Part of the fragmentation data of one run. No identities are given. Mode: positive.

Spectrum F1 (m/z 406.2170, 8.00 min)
**MAJOR (over 40%)** 205.123 265.145
**MODERATE (10 to 40%)** 177.129 233.116 237.148 269.177
**MINOR (up to 10%)** 206.128 266.147 297.174 329.200

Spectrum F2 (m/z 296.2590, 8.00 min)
**MAJOR (over 40%)** 214.218
**MODERATE (10 to 40%)** 95.085 159.119 177.128 205.121 215.222
**MINOR (up to 10%)** 119.083 133.102 187.111 205.133

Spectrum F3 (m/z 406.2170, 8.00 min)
**MAJOR (over 40%)** 205.123 265.144
**MODERATE (10 to 40%)** 177.128 233.119 237.149 266.149 269.175
**MINOR (up to 10%)** 206.126 209.155 297.171

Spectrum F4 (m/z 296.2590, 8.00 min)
**MAJOR (over 40%)** 177.128 205.123 214.218
**MODERATE (10 to 40%)** 95.087 107.085 119.084 121.099 159.122 177.137 215.220

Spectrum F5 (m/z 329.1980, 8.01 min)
**MAJOR (over 40%)** 177.128 205.119
**MODERATE (10 to 40%)** 121.103 149.133 159.116 205.131
**MINOR (up to 10%)** 135.080 178.135 187.112 206.120

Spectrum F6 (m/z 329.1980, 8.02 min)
**MAJOR (over 40%)** 177.128 205.122
**MODERATE (10 to 40%)** 121.101 135.082 159.119 205.132
**MINOR (up to 10%)** 149.102 149.134 187.116 206.132

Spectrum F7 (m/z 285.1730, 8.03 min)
**MAJOR (over 40%)** 144.071 145.096 155.080 159.122 161.111 197.131 198.135 225.108 267.177 270.222

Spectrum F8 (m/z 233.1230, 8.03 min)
**MAJOR (over 40%)** 149.098 217.123
**MODERATE (10 to 40%)** 91.055 147.081 163.114 218.126
**MINOR (up to 10%)** 93.069 105.071 119.087 123.081

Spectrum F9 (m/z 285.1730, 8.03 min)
**MAJOR (over 40%)** 183.125 197.127 197.137 198.139 275.267
**MODERATE (10 to 40%)** 138.127 186.101 188.141 227.165 244.163

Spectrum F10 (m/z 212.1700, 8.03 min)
**MAJOR (over 40%)** 130.123
**MODERATE (10 to 40%)** 88.076 131.128
**MINOR (up to 10%)** 74.060 88.085 102.090

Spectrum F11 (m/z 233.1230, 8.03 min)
**MAJOR (over 40%)** 217.124
**MODERATE (10 to 40%)** 91.054 121.102 149.096 163.116 175.110 218.123
**MINOR (up to 10%)** 105.069 107.088 174.102

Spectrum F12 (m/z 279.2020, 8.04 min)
**MAJOR (over 40%)** 81.070 95.086 201.047
**MODERATE (10 to 40%)** 67.054 79.054 91.055 93.070 105.070 109.101 131.085

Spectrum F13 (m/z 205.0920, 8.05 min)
**MAJOR (over 40%)** 91.056 105.070 107.087 121.100 129.069
**MODERATE (10 to 40%)** 93.069 115.055 119.087 131.087 149.096

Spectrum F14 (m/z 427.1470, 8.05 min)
**MAJOR (over 40%)** 410.248
**MODERATE (10 to 40%)** 149.032 163.035 219.075 301.087 329.228 345.222 369.101 409.214 410.206

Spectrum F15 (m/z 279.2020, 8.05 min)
**MAJOR (over 40%)** 81.070 95.086 201.048
**MODERATE (10 to 40%)** 67.054 79.055 91.057 93.071 105.071 109.102 131.086

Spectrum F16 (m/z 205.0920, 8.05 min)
**MAJOR (over 40%)** 91.056 105.071
**MODERATE (10 to 40%)** 107.084 115.056 121.070 129.067 129.073 131.085 135.083 159.122

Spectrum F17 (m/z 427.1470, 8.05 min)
**MAJOR (over 40%)** 119.089 163.111 205.106 369.099 386.217 392.235 409.210 410.205 410.242 410.257

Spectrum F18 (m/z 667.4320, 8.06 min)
**MAJOR (over 40%)** 353.200
**MODERATE (10 to 40%)** 354.203
**MINOR (up to 10%)** 265.109 471.166

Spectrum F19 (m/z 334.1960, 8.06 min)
**MAJOR (over 40%)** 223.101
**MINOR (up to 10%)** 81.071 224.106 317.184

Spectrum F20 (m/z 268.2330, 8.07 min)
**MAJOR (over 40%)** 95.087 109.102
**MODERATE (10 to 40%)** 57.074 71.086 81.069 81.075 85.103 123.115 137.132 211.204

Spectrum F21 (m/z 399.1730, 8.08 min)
**MAJOR (over 40%)** 327.143
**MODERATE (10 to 40%)** 235.124 281.133 283.116 317.194 317.215 343.135 353.202
**MINOR (up to 10%)** 317.272 359.208

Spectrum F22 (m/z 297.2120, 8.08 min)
**MAJOR (over 40%)** 177.129 205.122
**MODERATE (10 to 40%)** 105.070 121.102 135.080 149.133 159.120 163.112
**MINOR (up to 10%)** 135.086 178.136

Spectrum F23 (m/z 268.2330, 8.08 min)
**MAJOR (over 40%)** 81.071 95.087 109.102
**MODERATE (10 to 40%)** 67.056 69.072 71.087 85.101 123.120 211.199 211.207

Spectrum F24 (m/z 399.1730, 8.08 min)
**MAJOR (over 40%)** 327.142
**MODERATE (10 to 40%)** 149.023 235.124 271.078 281.144 283.115 317.201 318.212 328.147 341.072

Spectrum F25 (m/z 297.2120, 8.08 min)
**MAJOR (over 40%)** 177.128 205.124
**MODERATE (10 to 40%)** 107.086 121.099 131.084 135.082 149.095 149.104 149.136 159.116

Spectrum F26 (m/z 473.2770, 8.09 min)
**MAJOR (over 40%)** 206.046 268.264
**MODERATE (10 to 40%)** 269.271 335.304
**MINOR (up to 10%)** 188.038

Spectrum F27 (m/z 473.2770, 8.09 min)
**MAJOR (over 40%)** 206.046 268.265
**MODERATE (10 to 40%)** 335.306
**MINOR (up to 10%)** 188.040 269.264 336.310

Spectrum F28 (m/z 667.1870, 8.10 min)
**MAJOR (over 40%)** 265.106 413.128 471.165
**MODERATE (10 to 40%)** 149.023 207.069 266.114 453.127 513.257 609.165 610.162

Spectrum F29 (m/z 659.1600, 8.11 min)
**MAJOR (over 40%)** 229.048 265.108
**MODERATE (10 to 40%)** 207.066
**MINOR (up to 10%)** 149.025 230.050 266.109 413.128

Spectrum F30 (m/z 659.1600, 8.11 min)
**MAJOR (over 40%)** 229.047 265.108
**MODERATE (10 to 40%)** 207.067
**MINOR (up to 10%)** 149.022 171.007 230.050 230.060 266.110 355.085 413.125

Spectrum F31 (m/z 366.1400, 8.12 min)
**MAJOR (over 40%)** 241.083
**MODERATE (10 to 40%)** 241.093 242.089
**MINOR (up to 10%)** 167.997 223.112 242.081 325.228

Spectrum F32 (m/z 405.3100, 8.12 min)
**MAJOR (over 40%)** 191.107 237.149 265.144 323.276
**MODERATE (10 to 40%)** 205.122 219.117 251.134 305.251 323.263 324.276

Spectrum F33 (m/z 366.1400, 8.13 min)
**MAJOR (over 40%)** 241.085
**MINOR (up to 10%)** 149.024 161.044 166.136 242.092

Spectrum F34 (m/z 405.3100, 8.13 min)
**MAJOR (over 40%)** 191.108 265.147 323.270
**MODERATE (10 to 40%)** 177.124 205.126 219.104 237.158 242.150 251.127 305.260

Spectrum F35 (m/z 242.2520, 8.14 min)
**MAJOR (over 40%)** 95.087 131.087 200.105 212.110 214.119
**MODERATE (10 to 40%)** 144.084 153.079 156.103 214.101 214.136

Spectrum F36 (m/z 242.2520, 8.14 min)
**MAJOR (over 40%)** 91.054 131.084 200.107 214.127 215.126
**MODERATE (10 to 40%)** 105.069 119.089 133.110 159.113 201.105

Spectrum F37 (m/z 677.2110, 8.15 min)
**MAJOR (over 40%)** 265.107
**MODERATE (10 to 40%)** 149.024 207.066
**MINOR (up to 10%)** 266.113 471.166

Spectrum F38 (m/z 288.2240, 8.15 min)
**MAJOR (over 40%)** 88.075 106.086 227.202
**MODERATE (10 to 40%)** 70.065 176.142 176.150 270.245
**MINOR (up to 10%)** 70.070 182.095 190.078

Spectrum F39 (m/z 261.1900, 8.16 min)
**MAJOR (over 40%)** 79.054 91.055 93.069 105.069 107.086 121.101 131.089 145.101
**MODERATE (10 to 40%)** 95.086 107.081

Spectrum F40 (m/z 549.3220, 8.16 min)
**MAJOR (over 40%)** 381.154
**MINOR (up to 10%)** 382.158

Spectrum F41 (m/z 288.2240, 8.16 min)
**MAJOR (over 40%)** 88.074 106.086 227.205
**MODERATE (10 to 40%)** 88.079 107.086 169.090 188.151 215.102 228.203 270.249

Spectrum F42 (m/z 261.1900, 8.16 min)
**MAJOR (over 40%)** 79.055 91.055 95.088 135.118
**MODERATE (10 to 40%)** 77.040 93.068 93.074 107.089 119.084 131.088

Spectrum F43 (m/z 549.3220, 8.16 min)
**MAJOR (over 40%)** 381.154
**MINOR (up to 10%)** 382.159

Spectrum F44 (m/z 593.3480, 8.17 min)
**MAJOR (over 40%)** 425.181
**MODERATE (10 to 40%)** 426.185
**MINOR (up to 10%)** 593.344

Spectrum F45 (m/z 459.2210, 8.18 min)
**MAJOR (over 40%)** 112.111 181.058
**MODERATE (10 to 40%)** 221.128 238.124 442.326

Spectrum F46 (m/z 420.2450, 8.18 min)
**MAJOR (over 40%)** 107.057 135.091 149.025 207.067 250.140 322.276 347.186 349.146 379.191 402.303

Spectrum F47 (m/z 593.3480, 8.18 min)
**MAJOR (over 40%)** 425.180
**MODERATE (10 to 40%)** 426.186

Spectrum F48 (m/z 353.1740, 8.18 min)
**MAJOR (over 40%)** 271.136 271.220
**MODERATE (10 to 40%)** 119.094 121.106 147.078 181.089 228.061 265.182 267.156 353.173

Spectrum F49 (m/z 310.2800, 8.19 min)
**MAJOR (over 40%)** 112.113
**MINOR (up to 10%)** 83.085 113.115 247.171

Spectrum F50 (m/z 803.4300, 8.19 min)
**MAJOR (over 40%)** 437.182 552.245
**MODERATE (10 to 40%)** 553.247
**MINOR (up to 10%)** 116.071 274.118 397.249 438.185 688.378 689.376 803.437

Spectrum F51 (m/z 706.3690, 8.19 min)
**MAJOR (over 40%)** 455.192
**MODERATE (10 to 40%)** 274.119 456.195
**MINOR (up to 10%)** 146.061 292.128 293.116 310.143 393.147 397.250 706.380

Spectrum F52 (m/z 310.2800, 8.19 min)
**MAJOR (over 40%)** 112.115
**MINOR (up to 10%)** 83.085 109.065 109.100 113.118 133.104 137.097 163.120 247.171 269.122

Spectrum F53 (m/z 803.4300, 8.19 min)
**MAJOR (over 40%)** 437.182 552.245
**MODERATE (10 to 40%)** 274.119 553.249
**MINOR (up to 10%)** 116.070 292.132 397.248 438.185 688.375 803.437

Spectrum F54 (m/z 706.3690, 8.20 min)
**MAJOR (over 40%)** 455.193
**MODERATE (10 to 40%)** 274.119 456.197
**MINOR (up to 10%)** 146.060 252.198 292.127 310.137 310.148 410.174 438.170

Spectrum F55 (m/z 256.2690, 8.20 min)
**MAJOR (over 40%)** 60.082 171.104 174.084 174.090
**MODERATE (10 to 40%)** 96.045 129.072 199.139 211.054 240.187 256.273

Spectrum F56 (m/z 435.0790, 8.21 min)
**MAJOR (over 40%)** 112.112 149.023 189.057 207.063 247.096 388.169 417.278
**MODERATE (10 to 40%)** 201.136 256.282 395.207

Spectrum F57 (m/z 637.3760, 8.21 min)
**MAJOR (over 40%)** 469.207
**MODERATE (10 to 40%)** 470.212
**MINOR (up to 10%)** 314.229 314.245

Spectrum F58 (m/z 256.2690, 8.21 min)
**MAJOR (over 40%)** 60.079 129.072 171.104 174.093
**MODERATE (10 to 40%)** 60.083 91.053 96.050 146.095 171.113 241.179

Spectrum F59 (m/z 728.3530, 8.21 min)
**MAJOR (over 40%)** 728.363
**MINOR (up to 10%)** 126.130 266.112 298.204 343.184 455.282 566.663 657.271 684.389 685.215

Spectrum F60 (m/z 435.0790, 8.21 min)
**MAJOR (over 40%)** 121.045 149.022 189.054 189.062 190.062 247.110 349.147 353.144 354.265 417.269

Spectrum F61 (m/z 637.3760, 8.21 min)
**MAJOR (over 40%)** 469.208
**MODERATE (10 to 40%)** 470.206
**MINOR (up to 10%)** 470.220

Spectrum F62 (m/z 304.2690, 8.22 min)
**MAJOR (over 40%)** 91.054 212.237
**MINOR (up to 10%)** 58.065 92.058 149.025 213.242

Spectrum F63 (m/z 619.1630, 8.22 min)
**MAJOR (over 40%)** 355.080 413.123
**MODERATE (10 to 40%)** 414.127
**MINOR (up to 10%)** 149.020 149.027 189.054 207.065 247.098 297.039 356.080

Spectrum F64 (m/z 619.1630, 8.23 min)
**MAJOR (over 40%)** 355.082 413.123
**MODERATE (10 to 40%)** 207.067 414.125
**MINOR (up to 10%)** 149.025 189.054 189.066 247.094 297.041 356.086

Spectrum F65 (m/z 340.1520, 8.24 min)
**MAJOR (over 40%)** 159.080 212.107
**MODERATE (10 to 40%)** 98.989 183.114 199.230 209.110 209.124 243.172 298.947 299.245

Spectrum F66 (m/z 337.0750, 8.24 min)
**MAJOR (over 40%)** 105.035 107.088 117.068 121.071 160.990 196.125 224.112 235.173 256.112 256.162

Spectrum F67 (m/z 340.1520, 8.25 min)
**MAJOR (over 40%)** 98.983 105.034 136.083 159.079 164.985 183.100 213.088 235.114 284.174 301.198

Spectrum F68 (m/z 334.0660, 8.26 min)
**MAJOR (over 40%)** 105.034 149.060 160.991
**MODERATE (10 to 40%)** 249.041
**MINOR (up to 10%)** 77.038 116.999 117.007 149.070 150.065 161.996

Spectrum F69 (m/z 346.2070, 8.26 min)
**MAJOR (over 40%)** 127.075 133.064 220.170
**MODERATE (10 to 40%)** 138.092 164.107 221.174 246.152
**MINOR (up to 10%)** 109.067 110.102 164.070

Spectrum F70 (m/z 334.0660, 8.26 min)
**MAJOR (over 40%)** 105.034 149.062 160.991
**MODERATE (10 to 40%)** 249.044
**MINOR (up to 10%)** 77.039 106.040 116.998 117.006 161.996 169.046

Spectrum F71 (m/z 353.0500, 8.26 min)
**MAJOR (over 40%)** 105.033 189.060 208.976 267.023 271.215
**MODERATE (10 to 40%)** 105.075 109.102 178.014 184.091 313.183

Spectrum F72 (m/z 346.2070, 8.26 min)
**MAJOR (over 40%)** 127.077 133.065 220.170
**MODERATE (10 to 40%)** 138.091 164.104 214.255 221.174 246.150 247.137 262.187

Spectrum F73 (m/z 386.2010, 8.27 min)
**MAJOR (over 40%)** 112.113 163.149 254.249 257.226 260.164 305.207 331.151 340.227 345.210 350.309

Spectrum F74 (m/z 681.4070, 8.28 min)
**MAJOR (over 40%)** 513.233
**MODERATE (10 to 40%)** 514.236

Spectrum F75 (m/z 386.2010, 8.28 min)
**MAJOR (over 40%)** 112.113 386.199
**MODERATE (10 to 40%)** 100.119 121.107 218.129 265.136 266.140 275.235 304.261 305.269

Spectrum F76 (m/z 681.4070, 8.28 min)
**MAJOR (over 40%)** 513.234
**MODERATE (10 to 40%)** 514.238

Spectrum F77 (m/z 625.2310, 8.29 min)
**MAJOR (over 40%)** 367.136 453.173 539.210
**MODERATE (10 to 40%)** 281.099 368.141 540.214
**MINOR (up to 10%)** 195.063 282.107 454.178

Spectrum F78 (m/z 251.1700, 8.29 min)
**MAJOR (over 40%)** 67.055 79.055 81.070 93.072 95.087 121.102
**MODERATE (10 to 40%)** 91.052 93.066 105.070 107.084

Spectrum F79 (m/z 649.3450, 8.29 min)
**MAJOR (over 40%)** 259.145
**MODERATE (10 to 40%)** 146.059 182.154 210.148 210.158 231.150 275.140 295.165 355.205 440.289

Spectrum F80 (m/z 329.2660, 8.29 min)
**MAJOR (over 40%)** 165.139 247.216
**MODERATE (10 to 40%)** 247.225
**MINOR (up to 10%)** 59.053 98.082 135.126 166.147 191.110 248.220 289.150

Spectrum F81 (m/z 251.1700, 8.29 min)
**MAJOR (over 40%)** 67.055 81.070 93.071 107.085
**MODERATE (10 to 40%)** 79.055 95.084 95.091 105.071 121.100 135.115

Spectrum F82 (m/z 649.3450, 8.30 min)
**MAJOR (over 40%)** 210.150 259.146
**MODERATE (10 to 40%)** 146.061 231.150 260.147 295.168 355.200
**MINOR (up to 10%)** 182.152 203.082 329.228

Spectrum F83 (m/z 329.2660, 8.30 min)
**MAJOR (over 40%)** 165.135 165.144 247.220
**MODERATE (10 to 40%)** 93.079 145.102 163.112 166.148 220.201 220.211 247.210

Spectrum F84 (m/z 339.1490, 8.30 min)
**MAJOR (over 40%)** 98.984 98.989 172.133
**MODERATE (10 to 40%)** 181.069 228.101 254.122 257.203 265.115 299.192 322.192

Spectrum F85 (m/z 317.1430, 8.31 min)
**MAJOR (over 40%)** 83.087 123.125 154.118 161.095 162.089 173.130 235.222 271.217 289.222
**MODERATE (10 to 40%)** 163.151

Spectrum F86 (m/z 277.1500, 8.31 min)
**MAJOR (over 40%)** 119.086 133.102 147.116 209.114 209.127
**MODERATE (10 to 40%)** 121.102 133.109 161.096 199.150 217.161

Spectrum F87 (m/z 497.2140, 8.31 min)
**MAJOR (over 40%)** 210.086
**MODERATE (10 to 40%)** 110.036 123.043 309.133 363.246
**MINOR (up to 10%)** 209.080 211.091 311.147 364.253 397.182

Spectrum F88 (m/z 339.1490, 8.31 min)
**MAJOR (over 40%)** 98.985 123.120 130.085 141.071 187.162 196.110
**MODERATE (10 to 40%)** 130.052 181.091 258.128 268.195

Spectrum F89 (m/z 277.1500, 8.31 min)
**MAJOR (over 40%)** 119.086 121.104 133.102 147.117 175.115 199.148 209.118
**MODERATE (10 to 40%)** 107.085 135.116 145.104

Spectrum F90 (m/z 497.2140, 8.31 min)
**MAJOR (over 40%)** 210.087
**MODERATE (10 to 40%)** 110.035 309.132 311.149 363.243
**MINOR (up to 10%)** 123.042 123.048 209.080 211.091 363.259

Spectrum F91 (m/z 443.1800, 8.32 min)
**MAJOR (over 40%)** 231.142 235.099 291.167 333.137 381.199 387.145 400.235 403.200 425.290 426.211

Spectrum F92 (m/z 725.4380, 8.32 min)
**MAJOR (over 40%)** 557.260
**MODERATE (10 to 40%)** 558.265 725.447

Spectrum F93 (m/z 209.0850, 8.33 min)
**MAJOR (over 40%)** 103.055 163.112
**MODERATE (10 to 40%)** 91.053 93.072 105.072 107.086 121.066 121.103 131.049 145.100

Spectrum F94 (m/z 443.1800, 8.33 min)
**MAJOR (over 40%)** 217.095 231.142 235.092 235.140 235.181 259.141 291.163 387.149 399.209 403.216

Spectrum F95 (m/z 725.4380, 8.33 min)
**MAJOR (over 40%)** 557.261
**MODERATE (10 to 40%)** 558.267

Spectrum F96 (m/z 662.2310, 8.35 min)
**MAJOR (over 40%)** 265.108 471.165
**MODERATE (10 to 40%)** 207.067 215.092 266.111 472.169 627.209 628.213
**MINOR (up to 10%)** 413.122 421.149

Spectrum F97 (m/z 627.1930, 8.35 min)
**MAJOR (over 40%)** 157.050 215.093 247.097 541.175
**MODERATE (10 to 40%)** 189.053 207.068 277.076 413.123 453.158 569.162

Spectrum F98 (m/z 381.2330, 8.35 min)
**MAJOR (over 40%)** 171.063
**MODERATE (10 to 40%)** 112.116 135.087 171.071
**MINOR (up to 10%)** 95.091 125.100 161.143 173.075 255.725 290.231

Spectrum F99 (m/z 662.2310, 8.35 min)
**MAJOR (over 40%)** 265.107 471.165
**MODERATE (10 to 40%)** 207.067 215.092 266.112 413.127 472.171 627.207
**MINOR (up to 10%)** 421.150 628.213

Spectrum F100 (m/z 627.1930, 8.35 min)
**MAJOR (over 40%)** 157.049 215.092 247.097 541.176
**MODERATE (10 to 40%)** 129.054 277.070 355.083 413.123 453.155 569.167

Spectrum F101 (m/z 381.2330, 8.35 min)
**MAJOR (over 40%)** 171.062 173.078
**MODERATE (10 to 40%)** 112.110 126.134 149.131 164.111 177.172 211.184 241.209 341.784

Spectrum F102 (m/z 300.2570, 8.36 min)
**MAJOR (over 40%)** 104.071
**MODERATE (10 to 40%)** 58.066
**MINOR (up to 10%)** 57.071 58.062 71.084 85.104 105.071 172.112 198.142 285.158

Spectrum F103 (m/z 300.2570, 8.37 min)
**MAJOR (over 40%)** 104.071
**MODERATE (10 to 40%)** 58.065
**MINOR (up to 10%)** 57.069 58.070 71.087 85.098 102.053 105.071 136.925 264.166

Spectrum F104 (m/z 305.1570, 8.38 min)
**MAJOR (over 40%)** 113.035 141.029 223.109
**MODERATE (10 to 40%)** 195.114 196.099
**MINOR (up to 10%)** 114.019 178.083 180.102 224.111 224.119

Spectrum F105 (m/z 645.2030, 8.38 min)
**MAJOR (over 40%)** 265.107
**MODERATE (10 to 40%)** 207.067 215.092 413.123 471.167 627.208
**MINOR (up to 10%)** 157.050 247.098 266.111 355.082

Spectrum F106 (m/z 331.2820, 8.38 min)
**MAJOR (over 40%)** 167.154 249.233
**MINOR (up to 10%)** 168.159 250.236

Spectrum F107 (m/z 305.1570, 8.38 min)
**MAJOR (over 40%)** 113.035 141.030 223.109
**MODERATE (10 to 40%)** 195.114
**MINOR (up to 10%)** 83.084 114.022 178.087 180.100 196.100 224.111

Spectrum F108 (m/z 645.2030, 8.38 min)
**MAJOR (over 40%)** 265.108
**MODERATE (10 to 40%)** 207.066 215.093 413.124 471.167 627.207
**MINOR (up to 10%)** 266.112 355.082 472.170 541.170

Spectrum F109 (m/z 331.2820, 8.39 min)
**MAJOR (over 40%)** 167.154 249.233
**MINOR (up to 10%)** 168.153 168.164 250.237

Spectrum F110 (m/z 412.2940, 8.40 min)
**MAJOR (over 40%)** 149.024 297.040 320.259
**MODERATE (10 to 40%)** 72.082 91.055 189.056 207.066 289.132 300.197 355.081

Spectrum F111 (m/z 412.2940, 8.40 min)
**MAJOR (over 40%)** 149.024 189.056 297.040 320.259
**MODERATE (10 to 40%)** 72.081 91.054 207.066 300.196 321.262 355.082

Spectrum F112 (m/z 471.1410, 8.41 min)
**MAJOR (over 40%)** 149.024 189.055 207.066 297.040 355.081
**MODERATE (10 to 40%)** 247.095 298.044 356.086 413.125
**MINOR (up to 10%)** 265.108

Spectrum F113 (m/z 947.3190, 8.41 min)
**MAJOR (over 40%)** 659.174 681.156
**MODERATE (10 to 40%)** 660.177 682.159
**MINOR (up to 10%)** 947.307

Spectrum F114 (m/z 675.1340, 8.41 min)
**MAJOR (over 40%)** 593.236 593.257
**MODERATE (10 to 40%)** 245.025 256.878 263.095 265.099 425.058 425.074 473.239 594.266

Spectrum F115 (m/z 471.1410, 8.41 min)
**MAJOR (over 40%)** 149.023 189.055 207.066 297.039 355.082
**MODERATE (10 to 40%)** 247.096
**MINOR (up to 10%)** 190.060 298.044 339.087 356.085

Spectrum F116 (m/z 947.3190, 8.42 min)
**MAJOR (over 40%)** 659.174 681.155
**MODERATE (10 to 40%)** 660.176 682.160
**MINOR (up to 10%)** 947.312

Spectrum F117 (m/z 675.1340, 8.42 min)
**MAJOR (over 40%)** 593.247
**MODERATE (10 to 40%)** 133.087 207.066 245.023 263.089 425.058 473.242 594.243 594.269 659.437

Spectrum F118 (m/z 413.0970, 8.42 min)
**MAJOR (over 40%)** 149.024 189.055 297.040
**MODERATE (10 to 40%)** 207.066 355.082
**MINOR (up to 10%)** 150.028 190.059 298.043 298.056 356.087

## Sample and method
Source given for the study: cover crops
Preparation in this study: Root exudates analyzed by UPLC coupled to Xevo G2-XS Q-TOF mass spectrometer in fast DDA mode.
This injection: material: root exudate
Data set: CoverCrop RootExudates LCMS/MS DDA
Keywords: cover crops
Accession: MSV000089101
